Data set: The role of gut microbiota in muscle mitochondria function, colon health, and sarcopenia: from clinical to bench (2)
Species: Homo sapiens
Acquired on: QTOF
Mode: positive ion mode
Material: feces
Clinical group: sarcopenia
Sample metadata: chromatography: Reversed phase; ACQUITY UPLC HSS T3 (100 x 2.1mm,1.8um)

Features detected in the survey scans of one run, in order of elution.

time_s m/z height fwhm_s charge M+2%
314 309.167 3.2e2 17 - -
314 561.174 3.1e2 3 - -
315 307.189 7.3e2 19 - -
315 251.163 5.7e2 35 - -
315 94.040 4.5e2 19 - -
315 253.180 3.1e2 3 - -
316 237.148 5.8e2 60 - -
316 342.227 5.0e2 76 - -
316 211.169 4.4e2 34 - -
316 383.203 3.8e2 13 - -
316 259.145 3.8e2 3 - -
316 300.217 3.8e2 2 - -
316 337.162 3.2e2 4 - -
316 95.050 2.8e2 7 - -
316 367.209 1.1e3 4 - -
316 95.085 5.8e2 75 - -
316 200.164 4.9e2 13 - -
317 269.175 3.6e2 3 - -
317 363.178 3.1e2 3 - -
317 223.133 2.7e2 3 - -
317 351.215 3.4e2 14 - -
317 85.065 3.2e2 8 - -
318 315.168 3.4e2 2 - -
318 293.184 4.3e2 2 - -
318 561.338 3.6e2 17 - -
318 309.087 3.6e2 3 - -
318 425.251 3.2e2 11 - -
319 377.280 8.5e2 4 - -
319 319.044 4.3e2 2 - -
319 102.969 2.3e2 3 - -
319 155.038 1.2e3 3 - -
319 237.041 1.2e3 3 - -
319 196.065 1.0e3 3 - -
319 313.027 1.0e3 3 - -
319 161.055 6.2e2 2 - -
319 395.030 4.0e2 2 - -
319 405.178 3.7e2 3 - -
319 381.188 2.9e2 3 - -
320 357.178 1.2e3 3 - -
320 607.310 4.5e2 5 - -
